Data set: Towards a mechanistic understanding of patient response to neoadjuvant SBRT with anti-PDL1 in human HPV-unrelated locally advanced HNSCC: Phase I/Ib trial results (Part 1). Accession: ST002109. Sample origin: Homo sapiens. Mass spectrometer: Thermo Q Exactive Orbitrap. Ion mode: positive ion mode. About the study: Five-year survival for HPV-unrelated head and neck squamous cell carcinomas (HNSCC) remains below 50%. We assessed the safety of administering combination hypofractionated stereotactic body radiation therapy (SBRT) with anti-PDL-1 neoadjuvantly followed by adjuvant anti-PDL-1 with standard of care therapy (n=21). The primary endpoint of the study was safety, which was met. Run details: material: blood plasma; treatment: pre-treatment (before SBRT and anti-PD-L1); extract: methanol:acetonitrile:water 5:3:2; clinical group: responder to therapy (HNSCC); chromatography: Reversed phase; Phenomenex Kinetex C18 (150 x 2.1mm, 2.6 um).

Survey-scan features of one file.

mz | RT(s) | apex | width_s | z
641.736 | 103 | 9.7e4 | 4 | -
940.630 | 103 | 8.9e4 | 4 | -
126.091 | 103 | 7.4e4 | 3 | -
342.959 | 103 | 7.2e4 | 2 | -
571.757 | 103 | 6.3e4 | 3 | -
100.112 | 103 | 6.1e4 | 4 | -
268.978 | 103 | 6.0e4 | 28 | -
520.138 | 103 | 5.6e4 | 2 | -
224.067 | 103 | 5.3e4 | 5 | -
130.058 | 103 | 5.2e4 | 3 | -
116.043 | 103 | 4.6e4 | 25 | -
169.097 | 103 | 4.6e4 | 2 | -
167.081 | 103 | 3.6e4 | 24 | -
70.847 | 103 | 3.1e4 | 2 | -
284.185 | 104 | 3.4e5 | 1 | -
146.060 | 104 | 3.0e5 | 2 | -
101.060 | 104 | 2.7e5 | 4 | -
147.065 | 104 | 2.4e5 | 2 | -
794.839 | 104 | 2.2e5 | 2 | -
623.017 | 104 | 2.1e5 | 2 | -
118.065 | 104 | 1.8e5 | 6 | -
159.091 | 104 | 1.7e5 | 1 | -
144.081 | 104 | 1.6e5 | 2 | -
368.393 | 104 | 8.6e4 | 5 | -
256.175 | 104 | 8.3e4 | 1 | -
689.805 | 104 | 7.4e4 | 4 | -
130.065 | 104 | 5.5e4 | 2 | -
166.050 | 104 | 5.0e4 | 10 | -
677.781 | 104 | 4.8e4 | 3 | -
667.175 | 104 | 4.8e4 | 8 | -
209.138 | 104 | 3.3e5 | 2 | -
881.923 | 104 | 3.0e5 | 1 | -
521.900 | 104 | 1.0e5 | 2 | -
195.138 | 104 | 7.9e4 | 4 | -
388.405 | 104 | 7.3e4 | 4 | -
196.126 | 104 | 6.1e4 | 5 | -
95.061 | 104 | 5.0e4 | 4 | -
136.112 | 104 | 4.7e4 | 3 | -
538.146 | 104 | 4.5e4 | 2 | -
196.097 | 104 | 4.4e4 | 5 | -
158.117 | 104 | 2.9e5 | 2 | -
283.175 | 104 | 2.6e5 | 2 | -
375.877 | 104 | 2.3e5 | 4 | -
237.087 | 104 | 1.8e5 | 4 | -
151.075 | 104 | 1.7e5 | 2 | -
480.157 | 104 | 1.6e5 | 3 | -
115.076 | 104 | 1.3e5 | 5 | -
714.701 | 104 | 9.6e4 | 2 | -
133.086 | 104 | 8.7e4 | 4 | -
703.212 | 104 | 7.6e4 | 27 | -
223.117 | 104 | 7.1e4 | 1 | -
698.726 | 104 | 7.1e4 | 2 | -
150.128 | 104 | 6.8e4 | 3 | -
227.982 | 104 | 6.4e4 | 2 | -
203.091 | 104 | 5.8e4 | 2 | -
157.086 | 104 | 5.8e4 | 3 | -
482.154 | 104 | 4.2e4 | 2 | -
295.128 | 105 | 2.8e5 | 1 | -
556.172 | 105 | 1.7e5 | 4 | 1
318.191 | 105 | 1.6e5 | 1 | -
158.961 | 105 | 1.5e5 | 3 | -
135.102 | 105 | 1.3e5 | 3 | -
179.128 | 105 | 1.2e5 | 2 | -
327.201 | 105 | 9.0e4 | 1 | -
99.532 | 105 | 8.0e4 | 2 | -
631.191 | 105 | 7.7e4 | 4 | -
199.096 | 105 | 7.4e4 | 2 | -
235.071 | 105 | 6.8e4 | 1 | -
122.071 | 105 | 4.4e4 | 2 | -
200.092 | 105 | 4.4e4 | 2 | -
140.034 | 105 | 4.2e4 | 26 | -
204.123 | 105 | 3.9e4 | 2 | -
192.105 | 105 | 2.1e5 | 1 | -
175.079 | 105 | 1.7e5 | 1 | -
270.191 | 105 | 1.5e5 | 2 | -
533.938 | 105 | 1.4e5 | 1 | -
313.085 | 105 | 1.1e5 | 1 | -
137.987 | 105 | 1.1e5 | 3 | -
99.081 | 105 | 9.2e4 | 4 | -
249.054 | 105 | 8.1e4 | 2 | -
125.082 | 105 | 8.0e4 | 3 | -
143.107 | 105 | 7.6e4 | 2 | -
390.139 | 105 | 4.7e4 | 1 | -
196.154 | 105 | 4.5e4 | 1 | -
176.013 | 105 | 4.4e4 | 2 | -
82.639 | 105 | 4.1e4 | 3 | -
109.065 | 105 | 4.0e4 | 3 | -
304.175 | 105 | 2.9e5 | 14 | -
199.988 | 105 | 2.4e5 | 4 | -
227.175 | 105 | 2.2e5 | 2 | -
314.217 | 105 | 2.1e5 | 1 | -
113.964 | 105 | 2.0e5 | 4 | -
125.986 | 105 | 1.9e5 | 2 | -
123.041 | 105 | 1.8e5 | 3 | -
143.039 | 105 | 1.8e5 | 3 | -
151.035 | 105 | 1.8e5 | 2 | -
158.003 | 105 | 1.6e5 | 3 | -
184.985 | 105 | 1.2e5 | 3 | -
171.034 | 105 | 1.1e5 | 3 | -
172.956 | 105 | 1.1e5 | 2 | -
